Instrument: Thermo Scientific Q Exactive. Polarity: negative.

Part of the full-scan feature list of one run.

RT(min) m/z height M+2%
6.57 101.024 2.9e6 3
6.58 145.014 1.2e7 4
6.58 103.004 3.8e5 -
6.61 114.936 6.6e5 -
6.64 114.936 6.8e5 -
6.68 141.071 4.0e5 -
6.72 118.014 3.9e5 -
6.73 115.004 2.8e6 4
6.77 140.963 4.0e5 -
6.78 316.117 1.8e6 1
6.79 242.080 7.5e5 -
6.81 133.014 1.3e7 4
6.81 136.024 1.7e6 -
6.82 174.088 5.5e5 -
6.84 131.083 7.1e5 -
6.86 141.070 4.0e5 -
6.89 140.963 3.6e5 -
6.91 251.071 1.5e6 4
6.93 125.900 6.5e6 -
6.94 123.902 8.4e6 -
6.94 127.897 1.3e6 -
6.94 116.935 3.7e5 -
6.96 114.936 7.8e5 -
6.97 171.958 6.3e5 -
7.03 214.049 1.9e6 -
7.03 141.071 3.6e5 -
7.08 188.056 4.0e6 1
7.15 401.130 1.0e6 3
7.18 117.019 6.0e6 4
7.18 73.029 8.1e5 -
7.21 179.056 9.7e5 -
7.23 239.077 5.8e5 -
7.24 147.030 8.1e5 -
7.26 161.045 3.8e5 -
7.37 146.908 7.6e5 -
7.47 168.028 4.4e5 5
7.47 128.035 1.3e6 -
7.47 102.056 1.2e6 3
7.48 146.046 9.5e6 4
7.52 98.025 2.6e6 -
7.59 328.058 1.1e6 3
7.61 133.014 3.9e7 4
7.61 306.076 1.3e7 5
7.61 115.004 2.2e6 5
7.62 136.024 5.5e6 1
7.65 133.063 4.9e5 -
7.65 182.989 4.1e5 -
7.66 132.965 4.5e5 -
7.68 132.965 5.0e5 -
7.76 132.030 7.1e5 -
7.81 114.936 5.6e5 -
7.93 160.061 3.9e5 -
8.15 103.004 6.0e5 -
8.30 83.025 3.5e6 -
8.32 171.958 5.5e5 -
8.34 154.062 4.4e5 -
8.39 132.868 6.1e5 -
8.40 96.960 7.0e6 -
8.46 147.947 6.5e5 -
8.58 346.056 4.2e5 -
8.59 382.550 1.1e6 -
8.63 174.016 7.5e5 -
8.70 333.059 5.8e5 -
8.74 662.102 9.3e5 5
8.91 173.009 1.3e6 5
8.91 129.019 4.4e5 -
8.93 99.926 5.9e5 -
8.94 143.916 4.5e5 -
8.94 571.068 4.0e5 5
9.09 116.929 2.4e6 -
9.09 194.906 9.5e5 -
9.09 275.125 6.5e5 -
9.09 134.895 5.0e5 -
9.11 158.939 8.3e5 3
9.14 160.935 4.2e5 -
9.17 126.905 6.1e5 -
9.18 147.030 8.2e5 -
9.19 426.022 1.3e6 2
9.20 169.985 4.0e5 -
9.27 252.486 5.0e5 -
9.28 94.981 8.7e5 -
9.33 191.020 2.0e7 5
9.33 194.030 1.6e6 3
9.33 111.009 1.6e6 6
9.34 294.993 8.9e5 3
9.36 96.939 4.7e5 -
9.36 196.976 4.0e5 -
9.37 97.000 1.1e6 -
9.38 96.961 3.2e6 -
9.38 88.988 1.3e6 -
9.38 184.986 7.7e5 -
9.38 78.981 4.4e5 -
9.39 187.996 1.4e6 -
9.39 125.900 5.7e5 -
9.41 96.961 4.1e6 -
9.41 96.939 1.4e6 -
9.41 97.000 6.4e5 -
9.42 78.936 5.6e5 -
9.45 174.947 1.0e6 -
9.45 158.925 8.9e5 -
9.45 402.995 4.4e5 -
9.45 94.981 4.2e5 -
9.46 96.970 9.7e7 1
9.46 194.946 1.5e7 2
9.46 176.936 7.7e6 -
9.47 78.959 3.4e7 1
9.47 178.973 1.4e6 -
9.48 125.900 5.4e5 -
9.49 292.923 3.6e6 -
9.49 216.928 1.2e6 -
9.49 390.900 7.2e5 -
9.49 314.905 5.5e5 -
9.51 96.961 4.6e6 -
9.52 98.974 8.3e5 -
9.52 194.937 6.3e5 -
9.53 97.000 1.1e6 -
9.53 78.981 4.7e5 -
9.55 98.974 7.5e5 -
9.56 97.000 1.1e6 -
9.56 96.939 9.3e5 -
9.59 97.000 1.2e6 -
9.61 96.939 9.6e5 -
9.63 96.939 1.0e6 -
9.63 371.538 7.1e5 -
9.64 196.895 3.7e6 -
9.64 197.895 4.3e5 -
9.65 97.000 9.0e5 -
9.67 178.884 4.1e5 -
9.68 579.027 2.4e6 5
9.68 585.047 5.6e5 -
9.68 289.010 4.6e5 -
9.70 97.000 7.3e5 -
9.76 505.988 7.6e6 2
9.76 426.022 1.2e6 2
9.76 96.939 6.1e5 -
9.89 97.000 3.7e5 -
9.90 96.939 3.9e5 -
9.92 96.939 3.8e5 -
9.94 97.000 3.8e5 -
9.97 96.960 5.9e5 -
10.09 280.036 6.2e5 -
10.11 242.080 5.0e6 -
10.11 168.043 3.3e6 1
10.14 96.960 4.5e5 -
10.21 482.961 5.2e5 3
10.22 131.083 8.5e5 -
10.31 173.104 3.7e5 -
10.57 611.145 1.2e6 7
10.57 305.069 5.7e5 -
10.57 742.068 5.4e5 -
10.74 105.990 1.4e6 -
11.32 145.098 2.4e6 1
12.69 201.025 4.1e5 -
12.70 134.895 1.8e6 -
12.70 132.868 5.9e5 -
12.70 136.892 5.8e5 -
12.73 217.003 1.3e6 -
12.87 147.030 6.9e5 -
12.90 133.014 3.7e5 -
12.95 88.988 5.1e5 -
12.99 96.960 7.2e5 -
13.02 194.906 1.2e6 -
13.02 116.929 8.2e5 -
13.05 191.020 3.4e6 4
13.91 119.035 2.9e6 -
13.91 75.008 2.4e6 -
13.91 103.040 5.4e5 -
13.91 98.025 4.2e5 -
13.91 111.020 3.8e5 -
14.14 119.035 3.7e6 16
14.14 89.024 2.8e6 -
14.14 75.008 2.8e6 -
14.14 103.040 5.9e5 -
14.14 98.025 4.7e5 -
14.16 111.020 4.0e5 -
14.76 75.008 2.6e6 -
14.76 119.035 2.5e6 -
14.76 103.040 5.3e5 -
14.76 98.025 4.1e5 -
14.76 111.020 3.9e5 -
15.30 75.008 2.4e6 -
15.30 119.035 2.3e6 -
15.30 103.040 5.3e5 -
15.30 87.009 4.3e5 -
15.30 111.020 4.2e5 -
15.48 134.047 3.2e6 -
15.54 147.030 7.2e5 -
15.54 96.960 6.0e5 -
15.55 116.929 1.3e6 -
15.55 133.014 4.3e5 -
15.56 191.020 8.1e6 3
15.56 111.009 6.6e5 -
15.56 88.988 5.2e5 -
15.58 196.895 1.0e6 -
15.58 176.936 4.7e5 -
15.59 96.970 1.6e7 1
15.59 78.959 5.0e6 -
15.59 194.946 1.1e6 -
15.60 254.913 4.4e5 -
15.61 130.087 1.4e6 -
